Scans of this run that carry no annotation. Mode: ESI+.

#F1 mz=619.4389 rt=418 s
intense [>30%]: m/z 477.9872	540.0051	558.0181	619.4380
moderate [10-30%]: m/z 331.9546	393.9718	413.9760	415.9713	455.9848	475.9941
faint [<10%]: m/z 289.9463	351.9587	457.9819	541.0104

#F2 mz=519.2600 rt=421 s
intense [>30%]: m/z 519.2596
moderate [10-30%]: m/z 307.1083
faint [<10%]: m/z 102.0946	202.1079	251.0471	251.1386	252.0474	308.1116	326.0483	363.1737	364.1732	419.2355	504.2288	511.2102

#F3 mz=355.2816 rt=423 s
intense [>30%]: m/z 296.3317	338.3762	355.2796
moderate [10-30%]: m/z 123.1191	258.1701	311.2911	339.3788
faint [<10%]: m/z 102.0990	140.1439	161.0933	297.3392	312.2979	336.3564	337.3582

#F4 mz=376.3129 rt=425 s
intense [>30%]: m/z 102.0937	123.1174	302.1986	311.2956	368.3490
moderate [10-30%]: m/z 369.3544	374.3028
faint [<10%]: m/z 95.0880	103.0975	124.1220	145.0510	202.1066	249.1652	312.3041

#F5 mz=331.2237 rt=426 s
intense [>30%]: m/z 331.2220
moderate [10-30%]: m/z 123.1184	202.1062
faint [<10%]: m/z 99.0438	102.0942	136.0077	145.0493	180.9867	227.1466	230.1436	233.8835	247.1139	298.2695	311.2902

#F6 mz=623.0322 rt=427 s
intense [>30%]: m/z 477.9891	540.0065	558.0176	623.0313
moderate [10-30%]: m/z 331.9542	393.9717	413.9769	415.9704	455.9869	475.9937	541.0115
faint [<10%]: m/z 289.9405	351.9582	353.9539

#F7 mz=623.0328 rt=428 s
intense [>30%]: m/z 477.9896	540.0063	558.0177	623.0333
moderate [10-30%]: m/z 331.9544	393.9715	413.9768	415.9715	455.9865	475.9943
faint [<10%]: m/z 289.9426	351.9600	457.9820	541.0093

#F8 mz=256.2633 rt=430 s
intense [>30%]: m/z 256.2666
moderate [10-30%]: m/z 102.0938
faint [<10%]: m/z 116.1103	130.1257	133.1063	139.1155	153.1334	155.0913	156.0983	157.1022	173.0956	186.1855	212.0887	226.2211

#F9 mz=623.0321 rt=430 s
intense [>30%]: m/z 477.9908	540.0057	558.0152	623.0312
moderate [10-30%]: m/z 331.9528	393.9696	413.9772	415.9733	455.9878	475.9934	541.0097
faint [<10%]: m/z 351.9582	457.9833	478.9883

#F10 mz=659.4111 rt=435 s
intense [>30%]: m/z 247.0946	264.0981	293.0992	363.1808
moderate [10-30%]: m/z 235.0949	247.1310	248.1009	294.1017	335.2329	364.1861	375.1769
faint [<10%]: m/z 152.0799	265.1042	365.1887

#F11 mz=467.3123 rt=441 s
intense [>30%]: m/z 311.2934	368.3518	467.3138
moderate [10-30%]: m/z 369.3519
faint [<10%]: m/z 102.0923	129.0278	151.1514	203.1810	307.1945	310.3158	312.2939	328.3199	449.2935	465.3016

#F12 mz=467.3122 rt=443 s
intense [>30%]: m/z 368.3524	467.3120
moderate [10-30%]: m/z 311.2925	465.2977
faint [<10%]: m/z 149.0632	251.1823	297.1712	307.1429	312.2928	328.3206	339.2251	369.3627	449.2982	465.3508

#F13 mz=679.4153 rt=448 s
intense [>30%]: m/z 679.4161
moderate [10-30%]: m/z 184.0711	259.1741	677.3978
faint [<10%]: m/z 133.1045	167.9926	221.1210	230.0961	258.1032	286.0841	325.2223	404.2275	448.1346	629.4100

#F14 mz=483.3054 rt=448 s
intense [>30%]: m/z 357.2414	483.3112
faint [<10%]: m/z 102.0920	283.2703	293.1404	355.2216	358.2527	359.2504	375.2598	465.3283	480.5541	481.3150	481.5533

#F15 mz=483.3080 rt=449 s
intense [>30%]: m/z 357.2386	483.3057
moderate [10-30%]: m/z 358.2426	480.5485	481.5507
faint [<10%]: m/z 165.0929	185.1259	355.2290	359.2383	398.2625	440.1284	480.4663	481.2943	481.4817

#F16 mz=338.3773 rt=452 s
intense [>30%]: m/z 338.3779
faint [<10%]: m/z 99.0452	102.0964	123.0893	123.1077	145.1011	146.1050	147.1159	156.9874	238.2153	295.2077

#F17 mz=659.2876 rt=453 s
intense [>30%]: m/z 659.2859
moderate [10-30%]: m/z 247.0937
faint [<10%]: m/z 143.0898	149.1357	235.0914	245.2265	251.0914	268.1036	293.0981	331.1877	347.2551	391.1604	392.1729	657.4319

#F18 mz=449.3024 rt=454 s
intense [>30%]: m/z 449.2996
faint [<10%]: m/z 102.0910	139.0868	145.0602	176.0699	197.1017	198.1513	205.1215	206.0892	291.1979	301.0810	326.1663	447.2830	447.3501

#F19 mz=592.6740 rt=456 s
intense [>30%]: m/z 592.6720
faint [<10%]: m/z 186.0980	193.0784	230.0940	277.2121	284.3307	292.1140	295.2317	312.3675	330.2075	340.3553	340.3985	432.3990	590.6723

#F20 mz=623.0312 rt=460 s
intense [>30%]: m/z 477.9901	540.0066	558.0189	623.0334
moderate [10-30%]: m/z 317.2096	331.1872	331.9530	393.9717	413.9771	415.9723	455.9868	475.9938	541.0109
faint [<10%]: m/z 351.9615

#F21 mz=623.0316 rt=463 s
intense [>30%]: m/z 477.9905	540.0057	558.0155	623.0329
moderate [10-30%]: m/z 331.1886	331.9539	393.9693	413.9771	415.9727	455.9883	475.9923	541.0089
faint [<10%]: m/z 317.2078	351.9585

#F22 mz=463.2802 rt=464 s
intense [>30%]: m/z 355.2214	463.2773
moderate [10-30%]: m/z 356.2250
faint [<10%]: m/z 131.0471	357.2320

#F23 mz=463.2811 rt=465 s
intense [>30%]: m/z 355.2218	463.2789
moderate [10-30%]: m/z 356.2252
faint [<10%]: m/z 145.1012	157.1147	160.1191	179.0073	195.1418	203.1264	203.1876	355.1622	373.2270	396.2537	409.2390

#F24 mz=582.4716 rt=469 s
intense [>30%]: m/z 368.3520
moderate [10-30%]: m/z 102.0930	311.2928	369.3540	582.4684
faint [<10%]: m/z 123.1177	312.2993	394.3660	580.6425

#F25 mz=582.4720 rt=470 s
intense [>30%]: m/z 311.2925	368.3518
moderate [10-30%]: m/z 102.0929	123.1189	369.3553	580.6384	582.4783
faint [<10%]: m/z 312.2963	370.3558	394.3663	579.6307

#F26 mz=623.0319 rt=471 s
intense [>30%]: m/z 477.9890	540.0054	558.0168	623.0306
moderate [10-30%]: m/z 331.9557	393.9702	413.9783	415.9714	455.9873	475.9933	541.0073
faint [<10%]: m/z 289.9455	351.9593	457.9810

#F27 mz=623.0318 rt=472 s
intense [>30%]: m/z 477.9908	540.0093	558.0189	623.0336
moderate [10-30%]: m/z 331.9546	393.9723	413.9781	415.9747	455.9880	475.9952	541.0089
faint [<10%]: m/z 329.9594	351.9638	457.9867

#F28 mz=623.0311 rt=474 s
intense [>30%]: m/z 477.9908	540.0062	558.0146	623.0321
moderate [10-30%]: m/z 331.9529	393.9701	413.9755	415.9725	455.9867	475.9929	541.0076
faint [<10%]: m/z 289.9416	351.9595	457.9865

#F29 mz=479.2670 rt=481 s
intense [>30%]: m/z 479.2675
faint [<10%]: m/z 107.0852	225.0570	228.2702	229.2705	256.2978	311.1960	327.1136	341.3792	352.2032	449.2982	470.0584	477.2372	477.3321

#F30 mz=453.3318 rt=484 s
intense [>30%]: m/z 157.1034	377.3193	453.3343
moderate [10-30%]: m/z 159.1169	173.1300	200.2469	246.1168	263.2331	284.3316	340.3896	401.2302	413.2971	435.3197	450.4866

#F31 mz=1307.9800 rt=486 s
intense [>30%]: m/z 451.3171	452.3205
moderate [10-30%]: m/z 469.3281
faint [<10%]: m/z 453.3243	470.3317	879.6478

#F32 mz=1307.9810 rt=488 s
intense [>30%]: m/z 451.3158
moderate [10-30%]: m/z 452.3206	469.3299
faint [<10%]: m/z 259.1683	452.2802	453.3191	470.3292	492.3572	879.6923	881.6557

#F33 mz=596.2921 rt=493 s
intense [>30%]: m/z 596.2916
moderate [10-30%]: m/z 592.6725	593.6785
faint [<10%]: m/z 497.2765	498.2798	594.6821

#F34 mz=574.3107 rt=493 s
intense [>30%]: m/z 116.0176	347.1796	445.1926	543.2666
moderate [10-30%]: m/z 147.1200	203.1094	242.9898	259.1726	299.0463	361.1340	431.1438	446.1990	487.2127	571.4390

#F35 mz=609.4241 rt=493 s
intense [>30%]: m/z 609.4255
moderate [10-30%]: m/z 606.6553	607.6575
faint [<10%]: m/z 268.2643	291.1932	296.3327	313.1728	317.2067	319.2259	329.2443	331.1940	352.3901	497.2765	606.5964

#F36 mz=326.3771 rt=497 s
intense [>30%]: m/z 326.3741
moderate [10-30%]: m/z 284.3291	324.3240
faint [<10%]: m/z 101.0616	124.1149	165.0792	166.1529	185.1314	194.1252	201.1820	216.1871	244.1224	265.0423	285.3353

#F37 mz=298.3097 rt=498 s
intense [>30%]: m/z 298.3064
faint [<10%]: m/z 145.1000	149.1335	179.1758	184.8873	200.2075	215.2122	220.0702	252.2360	255.1028	258.0668	258.1914	296.1346

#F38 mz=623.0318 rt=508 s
intense [>30%]: m/z 477.9889	540.0056	623.0333
moderate [10-30%]: m/z 331.9547	393.9703	413.9743	415.9721	455.9875	475.9924	541.0101	558.0184	620.7064
faint [<10%]: m/z 289.9424	351.9616

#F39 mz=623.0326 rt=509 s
intense [>30%]: m/z 477.9904	540.0073	558.0170	623.0335
moderate [10-30%]: m/z 331.9537	393.9696	413.9760	415.9728	455.9868	475.9929	541.0089
faint [<10%]: m/z 289.9442	351.9610	457.9844

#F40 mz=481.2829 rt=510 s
intense [>30%]: m/z 481.2835
moderate [10-30%]: m/z 480.5504
faint [<10%]: m/z 481.5521

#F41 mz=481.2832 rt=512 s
intense [>30%]: m/z 481.2810
faint [<10%]: m/z 111.0802	149.0952	228.2682	256.2992	257.3049	270.3046	283.2583	284.3293	285.3295	354.2780	356.3857	466.4898	478.5459

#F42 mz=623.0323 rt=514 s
intense [>30%]: m/z 477.9896	540.0061	558.0164	623.0314
moderate [10-30%]: m/z 393.9698	413.9751	415.9709	455.9861	475.9918	541.0071	620.7010
faint [<10%]: m/z 289.9432	331.9529	351.9581

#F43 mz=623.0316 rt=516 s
intense [>30%]: m/z 477.9885	540.0055	558.0152	623.0316
moderate [10-30%]: m/z 331.9538	393.9711	413.9764	415.9720	455.9862	475.9915	541.0085
faint [<10%]: m/z 351.9578	457.9831	620.7068

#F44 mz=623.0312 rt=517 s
intense [>30%]: m/z 477.9890	540.0049	558.0160	623.0313
moderate [10-30%]: m/z 331.9521	393.9701	413.9747	415.9720	455.9881	475.9938	541.0074	620.7035
faint [<10%]: m/z 289.9409	351.9586

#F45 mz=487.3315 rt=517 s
intense [>30%]: m/z 319.1438	375.2071
moderate [10-30%]: m/z 263.0830	320.1492	376.2099	431.2668
faint [<10%]: m/z 264.0840	432.2705

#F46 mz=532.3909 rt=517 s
intense [>30%]: m/z 375.2079	431.2692
moderate [10-30%]: m/z 319.1442	376.2106	432.2731	487.3321
faint [<10%]: m/z 263.0843	284.3308	320.1463

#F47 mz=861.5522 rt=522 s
intense [>30%]: m/z 415.1745	471.2374	527.2991
moderate [10-30%]: m/z 416.1737	472.2363	528.3036	563.2269	675.3503
faint [<10%]: m/z 149.0603	163.1125	267.1261	581.2399	619.2953	731.4234

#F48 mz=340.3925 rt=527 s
intense [>30%]: m/z 338.3413	340.3914
faint [<10%]: m/z 135.1148

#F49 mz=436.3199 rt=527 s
intense [>30%]: m/z 436.3203
faint [<10%]: m/z 95.0941	107.0826	130.0901	147.1165	161.1447	256.1746	280.2083	338.3680	380.2667	381.2642	434.0813	434.3531	434.4510

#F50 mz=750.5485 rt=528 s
intense [>30%]: m/z 750.5494
faint [<10%]: m/z 496.3211

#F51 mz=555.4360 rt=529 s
intense [>30%]: m/z 128.0723	130.0887	156.0675	241.1591	287.1595	296.3305	552.6030	553.6105
moderate [10-30%]: m/z 116.0725	131.0887	297.3355	396.3468	401.2217	555.4310

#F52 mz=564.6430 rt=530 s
intense [>30%]: m/z 564.6429
moderate [10-30%]: m/z 363.1698
faint [<10%]: m/z 245.1906	251.0475	282.2779	307.1096	308.1086	310.3078	312.3641	364.1734	419.2338	420.2363	548.5781	562.6273

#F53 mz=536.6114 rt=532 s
intense [>30%]: m/z 536.6115
moderate [10-30%]: m/z 497.2794
faint [<10%]: m/z 253.0417	282.2774	284.3300	307.1114	309.1053	310.1081	363.1690	365.1674	441.2148	498.2811	499.2740	534.5970

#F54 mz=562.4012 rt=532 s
intense [>30%]: m/z 307.1089	363.1725	419.2347
moderate [10-30%]: m/z 251.0480	364.1735	420.2374
faint [<10%]: m/z 284.3298	308.1139	475.2988	476.2958

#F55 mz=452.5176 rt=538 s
intense [>30%]: m/z 452.5170
moderate [10-30%]: m/z 300.3248
faint [<10%]: m/z 159.0224	170.1561	185.1366	200.2379	216.2320	228.2724	284.3280	286.3138	301.3303	312.3681	319.8016	326.8234

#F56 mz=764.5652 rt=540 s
intense [>30%]: m/z 764.5649
faint [<10%]: m/z 496.3272

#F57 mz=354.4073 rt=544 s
intense [>30%]: m/z 354.4077
faint [<10%]: m/z 102.0932	116.1082	130.1241	352.3577

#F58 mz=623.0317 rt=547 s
intense [>30%]: m/z 477.9886	540.0051	623.0326
moderate [10-30%]: m/z 393.9713	413.9746	415.9717	455.9875	475.9942	541.0135	558.0152	620.7070
faint [<10%]: m/z 289.9419	331.9543	351.9620

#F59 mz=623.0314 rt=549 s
intense [>30%]: m/z 477.9894	540.0065	558.0134	623.0335
moderate [10-30%]: m/z 331.9537	393.9709	413.9775	415.9718	455.9872	475.9936	541.0063	620.7084
faint [<10%]: m/z 289.9431	351.9572

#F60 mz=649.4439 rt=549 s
intense [>30%]: m/z 189.1231	207.0982	355.2235	356.2285	483.3082	649.4479
moderate [10-30%]: m/z 190.1297	267.1745	311.1654	317.2043	318.2060	484.3005	484.3239	647.4813

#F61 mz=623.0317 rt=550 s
intense [>30%]: m/z 477.9877	540.0045	558.0156	623.0312
moderate [10-30%]: m/z 331.9571	393.9705	413.9748	415.9728	455.9867	475.9954	541.0095	620.7053
faint [<10%]: m/z 289.9420	351.9613

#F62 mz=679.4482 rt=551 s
intense [>30%]: m/z 493.2491	549.3118	550.3139	605.3726	661.4386
moderate [10-30%]: m/z 437.1857	439.2071	494.2537	495.2661	511.2597	551.3284	567.3225	606.3794	662.4403

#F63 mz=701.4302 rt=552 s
intense [>30%]: m/z 701.4312
faint [<10%]: m/z 129.0556	186.0819	186.1028	229.0877	230.0944	259.1664	291.1169	342.2020	353.1745	600.4986	655.3779	699.4922	699.5571

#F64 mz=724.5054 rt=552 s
intense [>30%]: m/z 495.2675	511.2614	549.3126	567.3252	568.3253	605.3746	623.3892	661.4398	679.4490
moderate [10-30%]: m/z 439.2008	512.2605	551.3276	624.3926	680.4533

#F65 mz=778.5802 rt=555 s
intense [>30%]: m/z 778.5798
faint [<10%]: m/z 496.3250

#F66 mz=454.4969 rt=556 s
intense [>30%]: m/z 300.3250
moderate [10-30%]: m/z 301.3285	452.5157
faint [<10%]: m/z 282.3173

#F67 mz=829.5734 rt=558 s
intense [>30%]: m/z 755.4991	756.5031	829.5801
moderate [10-30%]: m/z 716.4435	717.4481	754.5025	757.5018	773.5131	811.5613
faint [<10%]: m/z 687.4350	715.4294	718.4520	726.4904	774.5116

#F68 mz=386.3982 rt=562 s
intense [>30%]: m/z 282.3149	284.3299	300.3248
moderate [10-30%]: m/z 283.3196	285.3329	301.3293	368.3864
faint [<10%]: m/z 338.3783

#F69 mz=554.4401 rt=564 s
intense [>30%]: m/z 123.1183	296.3313	551.5963	552.6066
moderate [10-30%]: m/z 115.0422	219.1752	237.1285	297.3345	356.3900
faint [<10%]: m/z 163.1122	267.2716	272.2884	340.3287	535.5999

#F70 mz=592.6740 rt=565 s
intense [>30%]: m/z 592.6729
moderate [10-30%]: m/z 310.3098
faint [<10%]: m/z 282.2773	284.3305	309.3257	311.3113	324.3221	327.3336	328.3427	340.3943	356.3904	590.6573

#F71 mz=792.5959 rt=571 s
intense [>30%]: m/z 792.5922
faint [<10%]: m/z 133.1028	167.0351	179.1054	191.1395	248.1642	259.1660	267.2206	297.2577	298.2292	511.3229	621.4337	723.5265	735.4564

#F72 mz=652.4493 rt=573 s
intense [>30%]: m/z 439.2030	495.2651	496.2679	551.3276	607.3915
moderate [10-30%]: m/z 383.1393	552.3297	608.3909
faint [<10%]: m/z 440.2005	497.2768

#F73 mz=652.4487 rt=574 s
intense [>30%]: m/z 495.2656	496.2697	551.3270
moderate [10-30%]: m/z 439.2018	552.3323	607.3903
faint [<10%]: m/z 383.1408	440.2054	497.2742	608.3941

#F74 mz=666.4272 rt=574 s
intense [>30%]: m/z 439.1995	495.2648	496.2639	551.3282	629.3669
moderate [10-30%]: m/z 383.1462	497.2700	552.3347	607.3890	608.3984	622.0367
faint [<10%]: m/z 300.3222	440.2066	553.3365

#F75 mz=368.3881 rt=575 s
intense [>30%]: m/z 368.3870
faint [<10%]: m/z 97.0963	97.1091	110.0886	116.1081	123.1048	130.1204	144.1404	182.0963	256.2630	280.3029	282.3211	310.3468	366.3801

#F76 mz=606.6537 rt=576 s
intense [>30%]: m/z 606.6531
moderate [10-30%]: m/z 323.3273	495.2661
faint [<10%]: m/z 267.2627	268.2695	282.3124	296.3303	323.1961	327.3377	338.3790	439.1982	440.2089	496.2812	590.6533

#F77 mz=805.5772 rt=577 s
intense [>30%]: m/z 511.3588	772.5807	773.5795
moderate [10-30%]: m/z 124.0870	219.1742	305.1913	509.3483	512.3536	553.3992	567.4261	568.4282	569.4272	774.5842	805.5770

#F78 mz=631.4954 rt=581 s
intense [>30%]: m/z 474.3112	475.3150	530.3738	586.4363
moderate [10-30%]: m/z 418.2490	531.3766	587.4377
faint [<10%]: m/z 362.1859	419.2538	476.3166	532.3774

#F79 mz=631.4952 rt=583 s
intense [>30%]: m/z 474.3119	530.3735
moderate [10-30%]: m/z 418.2499	475.3158	531.3770	586.4388	587.4354
faint [<10%]: m/z 629.5693

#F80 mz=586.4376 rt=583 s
intense [>30%]: m/z 418.2475	474.3099	530.3781
moderate [10-30%]: m/z 362.1850	427.2478	475.3149	531.3785
faint [<10%]: m/z 282.1610	323.0548	419.2513	532.3729	584.4731	584.5123	586.4403

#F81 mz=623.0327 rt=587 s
intense [>30%]: m/z 540.0071	623.0358
moderate [10-30%]: m/z 289.9415	351.9586	393.9721	415.9756	455.9822	475.9971	477.9903	541.0092	558.0180	620.7065
faint [<10%]: m/z 331.9539	413.9802

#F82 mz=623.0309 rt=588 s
intense [>30%]: m/z 477.9871	540.0035	623.0330
moderate [10-30%]: m/z 331.9519	393.9729	413.9746	415.9665	455.9871	475.9948	541.0087	558.0184	620.7044
faint [<10%]: m/z 269.9377	351.9569

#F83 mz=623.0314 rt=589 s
intense [>30%]: m/z 475.9942	477.9907	540.0048	558.0117	623.0341
moderate [10-30%]: m/z 331.9549	393.9690	413.9768	415.9709	455.9833	541.0052	620.7015
faint [<10%]: m/z 287.9472	333.9543

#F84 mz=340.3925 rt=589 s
intense [>30%]: m/z 340.3959
faint [<10%]: m/z 124.1220	136.1248	139.0707	142.1573	177.0941	256.2650	338.3363	338.3763

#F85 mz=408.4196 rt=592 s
intense [>30%]: m/z 100.0782	408.4176
moderate [10-30%]: m/z 366.4025
faint [<10%]: m/z 102.0602	156.0900	176.8759	189.1687	235.1382	264.2710	287.1616	292.1571	318.1769	353.1419	391.1831

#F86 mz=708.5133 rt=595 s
intense [>30%]: m/z 439.2056	495.2661	551.3259	607.3951
moderate [10-30%]: m/z 300.3224	383.1514	384.1412	440.2066	496.2541	496.2793	552.3301	608.3931	663.4389
faint [<10%]: m/z 706.6291

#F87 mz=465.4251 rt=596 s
intense [>30%]: m/z 465.4281
faint [<10%]: m/z 112.0728	117.9943	151.1536	163.1468	184.1756	204.0268	338.3746	368.3940	370.2376	396.2071	463.2379	463.2849	463.3973

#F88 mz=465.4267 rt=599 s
intense [>30%]: m/z 465.4242
faint [<10%]: m/z 113.0978	117.9608	133.0948	179.1603	181.0738	195.0995	267.2754	274.1630	297.2363	300.3265	311.3037	340.3917	463.1854

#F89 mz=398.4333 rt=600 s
intense [>30%]: m/z 300.3274	328.3534
moderate [10-30%]: m/z 282.3112	301.3282	310.3522	329.3539	396.4105	396.4490
faint [<10%]: m/z 245.2759	312.3438	326.9988	338.3801	351.2008	396.3564

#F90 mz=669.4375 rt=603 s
intense [>30%]: m/z 669.4382
faint [<10%]: m/z 172.0989	219.0917	219.1821	226.9453	228.1554	273.1362	329.2234	347.2177	537.3145	622.0296	623.5264	624.5253	667.5919

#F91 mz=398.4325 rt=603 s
intense [>30%]: m/z 300.3239	338.3763
moderate [10-30%]: m/z 301.3316	328.3544	339.3806	396.4256
faint [<10%]: m/z 147.1200	254.2868	282.3147	305.1326	310.3458	312.3638	379.3156	398.4365

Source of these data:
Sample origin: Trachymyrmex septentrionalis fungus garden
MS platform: maXis
Run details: extract: dichloromethane:methanol 2:1; material: fungus garden; method: C18 reversed phase, ESI positive, maXis Q-TOF
Data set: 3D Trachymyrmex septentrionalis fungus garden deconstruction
